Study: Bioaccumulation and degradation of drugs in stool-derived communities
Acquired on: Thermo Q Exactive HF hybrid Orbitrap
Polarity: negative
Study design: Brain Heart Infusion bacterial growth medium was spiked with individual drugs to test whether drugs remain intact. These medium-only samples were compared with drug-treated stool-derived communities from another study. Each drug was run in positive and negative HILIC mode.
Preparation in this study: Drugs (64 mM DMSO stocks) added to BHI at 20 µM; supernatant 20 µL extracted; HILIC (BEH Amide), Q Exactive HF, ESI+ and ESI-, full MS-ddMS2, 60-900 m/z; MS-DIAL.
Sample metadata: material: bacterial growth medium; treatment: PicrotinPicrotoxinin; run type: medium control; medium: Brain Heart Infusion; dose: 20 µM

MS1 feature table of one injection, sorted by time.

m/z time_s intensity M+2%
214.087 28 1.1e6 -
222.113 28 5.3e5 -
140.985 28 3.8e5 -
198.150 28 3.0e5 -
240.911 28 2.4e5 -
204.028 28 2.2e5 -
128.959 28 1.9e5 -
341.209 28 1.2e5 -
208.098 29 1.1e6 -
184.134 29 8.0e5 -
189.040 29 4.6e5 -
198.059 29 3.2e5 -
256.192 29 3.0e5 -
152.071 29 2.9e5 -
194.046 29 2.2e5 -
240.124 29 1.2e5 -
173.081 29 9.2e5 -
313.177 29 8.9e5 -
172.080 29 8.8e5 -
276.124 29 6.7e5 -
112.040 29 4.4e5 -
194.082 29 3.7e5 -
214.072 29 3.3e5 -
158.064 29 3.1e5 -
170.118 29 2.8e5 -
216.070 29 1.5e5 -
159.102 30 1.4e6 -
138.055 30 1.1e6 -
164.035 30 8.7e5 -
228.160 30 8.6e5 -
226.108 30 7.5e5 -
115.039 30 5.6e5 -
260.096 30 5.4e5 -
262.109 30 3.4e5 -
510.199 30 2.7e5 -
256.098 30 2.6e5 -
285.071 30 2.4e5 -
206.064 30 2.2e5 -
154.050 30 2.2e5 -
169.050 30 1.9e5 -
492.188 30 1.7e5 -
325.176 30 1.6e5 -
327.963 30 1.2e5 -
214.145 30 1.1e6 -
401.193 30 6.9e5 -
128.107 30 3.7e5 -
300.018 30 3.4e5 -
258.052 30 3.1e5 -
182.118 30 3.0e5 -
423.176 30 3.0e5 -
248.093 30 2.6e5 -
157.087 30 2.3e5 -
325.966 30 2.1e5 -
380.157 30 2.1e5 -
500.262 30 2.0e5 -
186.041 30 1.9e5 -
332.136 30 1.9e5 -
266.140 30 1.3e5 -
268.081 30 1.0e6 -
341.021 30 6.5e5 -
212.093 30 5.8e5 -
283.076 30 5.1e5 -
526.194 30 3.0e5 -
387.178 30 2.6e5 -
242.082 30 2.3e5 -
168.102 30 2.1e5 -
249.018 30 1.7e5 -
336.068 30 1.4e5 -
201.090 30 1.3e5 -
347.162 30 1.3e5 -
369.167 30 1.3e5 -
239.140 31 1.2e6 -
262.145 31 7.9e5 -
401.230 31 7.8e5 -
145.086 31 5.1e5 -
439.086 31 3.8e5 -
268.117 31 2.8e5 -
239.997 31 2.6e5 -
172.061 31 1.1e6 -
162.055 31 8.8e5 -
285.146 31 8.5e5 -
153.022 31 5.1e5 -
314.122 31 3.1e5 -
387.214 31 2.9e5 -
248.129 31 2.7e5 -
269.061 31 2.4e5 -
236.105 31 2.0e5 -
435.214 31 2.0e5 -
246.117 31 1.8e5 -
237.124 31 1.7e5 -
114.092 31 1.5e5 -
179.071 31 1.4e5 -
179.002 31 1.4e5 -
327.006 31 1.4e5 -
331.133 31 1.4e5 -
226.054 31 1.2e5 -
343.049 32 9.6e5 -
190.087 32 7.4e5 -
157.050 32 6.3e5 -
255.172 32 5.2e5 -
199.058 32 4.8e5 -
194.997 32 4.6e5 -
174.059 32 4.0e5 -
124.040 32 4.0e5 -
230.996 32 3.6e5 -
299.919 32 3.3e5 -
269.114 32 3.3e5 -
178.051 32 3.2e5 -
269.187 32 2.3e5 -
256.119 32 2.3e5 -
201.113 32 2.1e5 -
231.160 32 2.0e5 -
181.061 32 2.0e5 -
250.120 32 1.9e5 -
267.135 32 1.8e5 -
375.006 32 1.5e5 -
196.098 32 1.5e5 -
139.039 32 1.5e5 -
272.114 32 1.5e5 -
255.135 32 1.4e5 -
187.097 32 1.3e6 -
128.948 32 9.5e5 -
354.240 32 7.7e5 -
244.098 32 5.0e5 -
259.192 32 4.3e5 -
93.034 32 3.8e5 -
391.034 32 2.6e5 -
253.002 32 2.6e5 -
143.034 32 2.5e5 -
292.119 32 2.3e5 -
119.975 32 2.1e5 -
213.994 32 2.0e5 -
232.101 32 2.0e5 -
396.214 32 2.0e5 -
272.000 32 1.9e5 -
127.952 32 1.5e5 -
79.956 32 1.5e5 -
286.002 32 1.3e5 -
199.097 32 1.3e5 -
225.124 33 7.7e5 -
139.003 33 6.6e5 -
110.024 33 4.4e5 -
177.040 33 3.8e5 -
152.035 33 3.7e5 -
388.224 33 1.7e5 -
464.163 33 1.6e5 -
203.073 33 1.3e5 -
224.093 33 4.6e5 -
283.130 33 4.1e5 -
512.148 33 4.1e5 -
297.146 33 2.4e5 -
253.120 33 2.3e5 -
254.103 33 2.2e5 -
289.156 33 2.1e5 -
466.160 33 2.1e5 -
203.129 33 2.0e5 -
157.067 33 1.9e5 -
182.045 33 1.8e5 -
202.929 33 1.7e5 -
227.104 33 1.6e5 -
123.056 33 1.6e5 -
97.065 33 1.6e5 -
141.016 33 1.5e5 -
302.140 33 1.4e5 -
238.109 33 1.3e6 -
271.130 33 8.5e5 35
173.081 33 6.3e5 -
111.044 33 6.1e5 -
329.234 33 3.9e5 -
188.897 33 3.5e5 -
190.894 33 2.6e5 -
340.224 33 2.4e5 -
164.986 33 2.3e5 -
139.006 33 1.9e5 -
299.198 33 1.8e5 -
396.251 33 1.6e5 -
188.986 33 1.5e5 -
355.092 33 1.4e5 -
266.016 33 1.4e5 -
286.149 33 1.3e5 -
399.176 33 1.2e5 -
126.019 34 8.1e5 -
330.135 34 7.4e5 -
242.013 34 6.7e5 -
355.128 34 3.8e5 -
309.146 34 3.7e5 -
143.071 34 2.2e5 -
252.948 34 2.1e5 -
385.160 34 1.7e5 -
309.125 34 1.7e5 -
211.109 34 1.6e5 -
322.177 34 1.6e5 -
242.103 34 1.5e5 -
274.109 34 1.5e5 -
223.109 34 1.5e5 -
95.024 34 9.6e5 -
285.182 34 7.4e5 -
250.109 34 4.7e5 -
275.141 34 4.3e5 -
71.013 34 3.8e5 -
138.019 34 3.3e5 -
249.008 34 2.0e5 -
208.061 34 1.9e5 -
315.099 34 1.9e5 -
421.187 34 1.6e5 -
329.172 34 1.6e5 -
278.140 34 1.5e5 -
272.170 34 1.3e5 -
245.093 34 1.3e5 -
153.030 35 7.3e5 -
197.045 35 6.6e5 -
167.035 35 6.5e5 -
257.984 35 2.3e5 -
437.291 35 1.8e5 -
321.148 35 1.7e5 -
109.040 35 1.4e5 -
182.009 35 6.9e5 -
205.073 35 3.8e5 -
185.042 35 3.3e5 -
273.088 35 3.3e5 -
96.959 35 2.1e5 -
71.049 35 1.7e5 -
258.098 35 1.6e5 -
94.029 35 1.4e5 -
271.167 35 1.0e6 -
159.066 35 5.5e5 -
216.980 35 5.1e5 -
279.109 35 4.0e5 -
207.051 35 3.2e5 -
317.172 35 3.2e5 -
274.093 35 2.6e5 -
143.051 35 2.4e5 -
147.044 35 2.0e5 -
341.112 35 2.0e5 -
278.104 35 1.6e5 -
157.011 35 1.5e5 -
301.091 35 1.4e5 -
326.209 35 1.3e5 -
255.129 36 1.1e6 -
260.971 36 9.3e5 -
229.033 36 8.9e5 -
257.114 36 8.3e5 -
220.098 36 7.4e5 -
323.099 36 7.4e5 -
230.082 36 4.5e5 -
301.974 36 3.5e5 -
244.029 36 3.2e5 -
128.071 36 3.0e5 -
199.072 36 2.9e5 -
333.028 36 2.7e5 -
249.153 36 2.4e5 -
241.156 36 2.3e5 -
199.978 36 2.2e5 -
250.942 36 2.1e5 -
168.066 36 1.9e5 -
184.043 36 1.8e5 -
245.007 36 1.5e5 -
179.046 36 1.5e5 -
197.022 36 1.4e5 -
295.130 36 1.3e5 -
186.023 36 1.3e6 -
142.033 36 1.3e6 -
90.027 36 8.4e5 -
78.985 36 3.6e5 -
202.072 36 3.1e5 -
451.293 36 2.9e5 -
358.166 36 2.6e5 -
108.045 36 2.3e5 -
123.019 36 2.3e5 -
334.151 36 1.8e5 -
216.124 36 1.8e5 -
140.071 36 1.7e5 -
91.028 36 1.5e5 -
224.056 36 1.4e5 -
205.035 36 1.4e5 -
485.277 36 1.3e5 -
305.115 37 1.3e6 -
228.034 37 5.7e5 -
295.086 37 4.6e5 -
89.038 37 3.5e5 -
262.109 37 3.0e5 -
283.166 37 2.6e5 -
339.156 37 2.6e5 -
185.962 37 2.2e5 -
271.109 37 1.4e5 -
257.151 37 1.2e6 -
202.965 37 4.4e5 -
180.981 37 4.4e5 -
303.156 37 3.9e5 -
171.027 37 3.7e5 -
198.077 37 3.3e5 -
204.070 37 2.6e5 -
245.097 37 2.5e5 -
180.030 37 2.3e5 -
212.039 37 2.3e5 -
241.029 37 2.1e5 -
175.097 37 1.6e5 -
209.082 37 1.5e5 -
359.032 37 1.4e5 -
286.141 37 1.3e5 -
331.178 37 1.3e5 -
206.997 38 3.4e5 -
345.203 38 1.5e5 -
125.024 38 4.0e5 -
240.086 38 2.4e5 -
286.091 38 2.2e5 -
288.109 38 2.1e5 -
318.029 38 1.8e5 -
264.019 38 1.8e5 -
208.856 38 1.6e5 -
371.144 38 1.6e5 -
189.858 38 1.1e6 -
139.051 38 8.2e5 -
334.162 38 4.8e5 -
178.965 38 4.1e5 -
257.076 38 2.2e5 -
293.097 38 2.1e5 -
191.855 38 2.0e5 -
112.971 38 1.6e5 -
111.957 38 1.5e5 -
366.134 38 1.4e5 -
144.045 39 8.2e5 -
349.137 39 2.4e5 -
141.867 39 2.1e5 -
352.009 39 1.7e5 -
334.126 39 1.3e5 -
320.146 39 1.2e6 -
102.985 39 3.2e5 -
235.094 39 3.0e5 -
394.141 39 1.8e5 -
145.050 40 9.5e5 -
139.039 40 1.9e5 -
163.928 40 1.6e5 -
131.034 40 1.2e6 -
195.935 40 5.9e5 -
141.055 40 2.0e5 -
167.931 40 1.9e5 -
322.105 40 1.3e5 -
207.918 41 5.2e5 -
366.152 41 3.5e5 -
195.953 41 3.1e5 -
263.850 41 2.8e5 -
170.884 41 2.5e5 -
404.105 41 1.7e5 -
368.147 41 1.7e5 -
364.173 41 1.4e5 -
191.057 41 1.2e5 -
248.922 41 1.1e6 -
168.886 41 8.6e5 -
290.869 41 6.3e5 -
264.088 41 5.6e5 -
224.909 41 5.0e5 -
102.985 41 4.9e5 -
121.076 41 3.0e5 -
122.893 41 3.0e5 -
240.902 41 2.5e5 -
213.916 41 2.4e5 -
162.939 41 2.4e5 -
292.896 41 2.0e5 -
257.819 41 1.9e5 -
149.912 41 1.6e5 -
308.967 41 1.6e5 -
265.847 41 1.5e5 -
231.943 41 1.5e5 -
60.474 41 1.3e5 -
143.864 41 1.3e5 -
239.904 41 9.9e5 -
114.055 41 8.9e5 -
320.110 41 4.1e5 -
186.897 41 2.7e5 -
103.919 41 2.6e5 -
388.136 41 2.6e5 -
255.822 41 1.7e5 -
140.017 41 1.4e5 -
124.040 42 1.4e6 -
239.067 42 1.1e6 -
149.027 42 8.7e5 -
212.884 42 5.6e5 -
337.993 42 4.3e5 -
306.131 42 4.1e5 -
232.028 42 3.9e5 -
372.094 42 3.3e5 -
245.895 42 3.1e5 -
153.019 42 3.0e5 -
272.093 42 3.0e5 -
349.116 42 2.9e5 -
184.007 42 1.9e5 -
362.157 42 1.5e5 -
63.992 42 1.4e5 -
60.475 42 1.4e5 -
126.055 42 2.3e5 -
227.140 42 2.2e5 -
290.009 42 2.0e5 -
351.918 42 1.9e5 -
352.119 42 1.8e5 -
253.046 42 1.6e5 -
316.102 42 1.5e5 -
265.104 43 9.3e5 -
375.189 43 6.9e5 -
168.041 43 5.4e5 -
